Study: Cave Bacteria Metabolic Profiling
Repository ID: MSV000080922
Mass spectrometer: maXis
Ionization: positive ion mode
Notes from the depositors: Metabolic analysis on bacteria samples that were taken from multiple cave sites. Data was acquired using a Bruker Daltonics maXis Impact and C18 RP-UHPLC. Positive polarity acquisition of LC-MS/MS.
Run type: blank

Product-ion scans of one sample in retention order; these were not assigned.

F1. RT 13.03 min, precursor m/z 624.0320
393.9698|3% / 413.9754|2% / 455.9851|3% / 475.9933|3% / 477.9881|5% / 540.0041|11% / 558.0144|4% / 622.0288|100%

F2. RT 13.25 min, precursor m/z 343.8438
96.0634|13% / 110.0703|100% / 111.0734|13% / 118.0596|12% / 140.0116|13% / 142.0369|13% / 154.0892|14% / 156.9697|12% / 159.0059|13% / 159.9622|16% / 171.0357|14% / 171.1189|16% / 172.1214|12% / 175.1019|17% / 181.1330|12% / 194.1006|13% / 195.1040|19% / 198.0994|21% / 204.1210|16% / 212.8688|13% / 213.0544|12% / 217.1341|20% / 226.1162|13% / 227.0377|13% / 240.1375|12% / 244.1614|40% / 249.1267|20% / 259.0307|13% / 266.1712|14% / 267.0935|21% / 285.0578|13% / 306.1442|15% / 307.0662|16% / 321.0418|16% / 326.1704|13% / 328.2414|14%

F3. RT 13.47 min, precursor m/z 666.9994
110.0723|7% / 185.0909|6% / 185.1234|7% / 187.1356|8% / 214.9781|6% / 244.0548|7% / 244.1262|6% / 246.9981|6% / 273.0486|7% / 301.0909|8% / 308.9397|6% / 313.1042|7% / 331.1760|6% / 331.9470|6% / 332.1933|6% / 395.9440|6% / 397.1552|6% / 405.0733|7% / 435.0899|6% / 469.2745|6% / 479.9835|6% / 500.2602|6% / 508.7071|8% / 540.0117|11% / 540.9957|6% / 549.2736|6% / 551.0267|6% / 582.0006|9% / 592.5860|6% / 592.9586|7% / 601.6105|6% / 602.0231|9% / 622.0266|100% / 623.0231|17% / 626.0953|6% / 636.0170|8%

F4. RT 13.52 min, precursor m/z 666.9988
78.9176|10% / 166.0939|11% / 181.0621|9% / 181.1049|10% / 199.1087|11% / 207.0539|10% / 226.9750|10% / 228.1564|9% / 251.0349|12% / 277.0539|9% / 278.1567|9% / 311.7165|10% / 319.1014|11% / 320.9434|11% / 323.9487|11% / 331.1977|10% / 379.1075|10% / 411.2133|11% / 471.2141|11% / 481.7444|13% / 518.2695|9% / 525.2662|10% / 528.5650|14% / 540.0054|17% / 558.0210|9% / 577.2986|9% / 585.7830|9% / 603.0203|9% / 606.5082|9% / 613.7918|9% / 622.0254|100% / 622.6533|9% / 623.0285|30% / 624.0369|19% / 625.2898|11% / 657.9828|12%

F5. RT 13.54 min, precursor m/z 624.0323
393.9692|3% / 413.9744|2% / 455.9847|3% / 475.9911|3% / 477.9874|5% / 540.0047|11% / 558.0151|4% / 622.0289|100% / 624.0307|2%

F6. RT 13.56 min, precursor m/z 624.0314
393.9697|3% / 413.9770|2% / 455.9862|3% / 475.9927|3% / 477.9877|5% / 540.0048|11% / 558.0148|4% / 622.0290|100% / 624.0311|2%

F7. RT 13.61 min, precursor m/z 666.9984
98.0570|6% / 110.0744|7% / 132.9827|6% / 171.1034|6% / 176.0950|6% / 181.9940|8% / 209.0864|6% / 215.1433|6% / 227.0648|6% / 228.0994|11% / 229.1543|8% / 251.0822|8% / 270.1821|7% / 291.0257|6% / 295.2012|7% / 318.0973|6% / 325.1411|6% / 337.2188|7% / 360.1654|6% / 365.0177|6% / 370.1973|6% / 371.1996|6% / 385.1924|7% / 436.9368|6% / 456.7084|6% / 457.7416|6% / 466.9520|6% / 475.9980|6% / 477.9953|9% / 500.9450|6% / 519.7637|6% / 534.3203|6% / 621.8892|6% / 622.0257|100% / 623.0316|6% / 624.0420|6%

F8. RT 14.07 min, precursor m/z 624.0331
331.9536|2% / 393.9691|4% / 413.9752|2% / 415.9713|2% / 455.9845|3% / 475.9919|3% / 477.9882|5% / 540.0051|12% / 558.0145|4% / 622.0286|100% / 624.0323|2%

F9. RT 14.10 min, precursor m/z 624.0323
393.9694|3% / 415.9698|2% / 455.9856|3% / 475.9921|3% / 477.9874|6% / 540.0044|12% / 558.0150|3% / 622.0290|100% / 624.0351|3%

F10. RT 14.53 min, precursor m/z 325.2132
56.0444|7% / 107.0851|8% / 109.1111|7% / 112.0562|5% / 113.0600|7% / 119.0879|6% / 131.0848|7% / 135.1185|9% / 137.1199|7% / 145.1024|7% / 146.8796|8% / 147.1351|5% / 149.0946|7% / 149.1310|8% / 160.1109|5% / 163.1509|6% / 166.9867|6% / 167.0869|8% / 169.1332|7% / 172.0852|5% / 177.0778|6% / 189.1670|6% / 203.1825|6% / 230.2240|6% / 233.0617|8% / 237.1610|6% / 252.1071|6% / 265.0610|6% / 267.1427|6% / 279.2364|6% / 285.2716|14% / 286.2778|6% / 305.2581|6% / 309.2336|7% / 323.1996|10% / 325.2117|100%

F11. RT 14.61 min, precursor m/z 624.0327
393.9690|3% / 455.9856|2% / 475.9910|3% / 477.9867|4% / 540.0049|11% / 541.0082|2% / 558.0142|4% / 622.0289|100% / 624.0308|2%

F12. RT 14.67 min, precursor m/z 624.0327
327.2287|3% / 393.9696|3% / 413.9751|2% / 455.9860|2% / 475.9913|3% / 477.9885|5% / 540.0043|11% / 558.0159|4% / 622.0286|100% / 624.0308|2%
